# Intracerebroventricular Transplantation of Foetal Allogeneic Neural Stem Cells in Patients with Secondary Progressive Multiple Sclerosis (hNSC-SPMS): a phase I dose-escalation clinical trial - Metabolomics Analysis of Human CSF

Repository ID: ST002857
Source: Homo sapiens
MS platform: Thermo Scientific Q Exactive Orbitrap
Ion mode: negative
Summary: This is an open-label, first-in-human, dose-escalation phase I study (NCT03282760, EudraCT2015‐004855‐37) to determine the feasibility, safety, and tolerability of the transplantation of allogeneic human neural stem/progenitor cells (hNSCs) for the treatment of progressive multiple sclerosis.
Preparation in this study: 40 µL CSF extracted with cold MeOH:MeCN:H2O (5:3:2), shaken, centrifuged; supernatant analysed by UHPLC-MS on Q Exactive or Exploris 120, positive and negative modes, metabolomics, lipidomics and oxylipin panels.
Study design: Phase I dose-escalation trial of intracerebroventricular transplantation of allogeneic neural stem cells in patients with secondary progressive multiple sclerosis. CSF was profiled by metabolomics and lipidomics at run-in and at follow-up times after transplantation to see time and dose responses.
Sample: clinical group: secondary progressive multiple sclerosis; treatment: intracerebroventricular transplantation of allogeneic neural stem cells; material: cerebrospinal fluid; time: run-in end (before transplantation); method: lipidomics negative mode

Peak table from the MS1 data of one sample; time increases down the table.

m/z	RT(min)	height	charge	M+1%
200.858	0.06	8.2e3	-	-
212.093	0.07	8.6e3	-	-
178.888	0.07	7.0e3	-	-
522.084	0.08	9.7e3	-	-
136.039	0.08	8.0e3	-	-
149.060	0.08	7.6e3	-	-
194.082	0.08	8.4e3	-	-
174.001	0.08	8.1e3	-	-
175.051	0.08	7.9e3	-	-
226.029	0.09	1.0e4	-	-
237.144	0.09	1.0e4	-	-
288.182	0.09	7.4e3	-	-
374.993	0.10	9.8e3	-	-
164.090	0.10	8.4e3	-	-
208.098	0.10	8.3e3	-	-
345.035	0.10	7.8e3	-	-
284.152	0.10	6.9e3	-	-
372.066	0.11	1.0e4	-	-
344.039	0.11	9.7e3	-	-
218.999	0.11	8.6e3	-	-
189.124	0.11	7.7e3	-	-
274.131	0.12	8.2e3	-	-
300.147	0.12	8.0e3	-	-
271.228	0.12	7.5e3	-	-
214.189	0.12	6.7e3	-	-
303.147	0.12	7.8e3	-	-
281.162	0.12	7.7e3	-	-
298.178	0.14	9.2e3	-	-
175.133	0.14	8.3e3	-	-
194.985	0.22	9.8e4	-	-
282.778	0.24	1.0e5	-	-
366.752	0.24	1.0e5	-	-
300.878	0.24	9.8e4	-	-
554.829	0.24	9.3e4	-	-
354.912	0.24	7.5e4	-	-
376.897	0.26	1.1e5	-	-
308.794	0.26	1.1e5	-	-
404.859	0.26	1.1e5	-	-
794.735	0.26	1.1e5	-	-
378.843	0.26	1.0e5	-	-
818.780	0.26	9.6e4	-	-
320.884	0.26	9.5e4	-	-
556.801	0.26	9.3e4	-	-
428.705	0.26	9.1e4	-	-
436.914	0.26	8.2e4	-	-
416.839	0.28	1.1e5	-	-
460.849	0.28	1.1e5	-	-
794.654	0.28	1.1e5	-	-
492.680	0.28	1.0e5	-	-
239.077	0.28	9.9e4	-	-
796.650	0.28	9.6e4	-	-
740.773	0.28	9.5e4	-	-
496.760	0.28	9.4e4	-	-
552.807	0.28	9.0e4	-	-
600.725	0.28	8.6e4	-	-
243.062	0.28	7.8e4	-	-
398.810	0.30	1.0e5	-	-
348.967	0.30	1.0e5	-	-
300.921	0.30	1.0e5	-	-
520.805	0.32	1.0e5	-	-
357.016	0.32	1.0e5	-	-
266.963	0.32	9.9e4	-	-
728.822	0.32	9.8e4	-	-
600.921	0.32	9.2e4	-	-
185.043	0.32	9.0e4	-	-
240.965	0.32	8.3e4	-	-
786.781	0.32	8.2e4	-	-
385.009	0.35	1.0e5	-	-
673.029	0.35	1.0e5	-	-
198.892	0.35	1.0e5	-	-
774.995	0.35	9.4e4	-	-
164.071	0.35	9.2e4	-	-
430.970	0.35	7.9e4	-	-
413.053	0.35	7.4e4	-	-
542.878	0.35	6.3e4	-	-
378.956	0.37	1.1e5	-	-
402.891	0.37	1.1e5	-	-
510.935	0.37	1.0e5	-	-
960.883	0.37	1.0e5	-	-
796.879	0.37	1.0e5	-	-
537.017	0.37	9.9e4	-	-
320.997	0.37	9.8e4	-	-
486.892	0.37	9.8e4	-	-
127.000	0.37	9.6e4	-	-
880.962	0.37	9.6e4	-	-
484.921	0.37	9.5e4	-	-
674.943	0.37	9.4e4	-	-
624.883	0.37	9.3e4	-	-
224.934	0.37	9.3e4	-	-
428.933	0.37	8.1e4	-	-
209.004	0.37	7.8e4	-	-
756.945	0.37	7.4e4	-	-
619.020	0.37	7.1e4	-	-
626.880	0.37	7.0e4	-	-
404.888	0.37	6.0e4	-	-
544.959	0.37	5.5e4	-	-
442.993	0.39	9.3e4	-	-
878.882	0.39	9.1e4	-	-
985.009	0.39	8.5e4	-	-
730.931	0.39	8.3e4	-	-
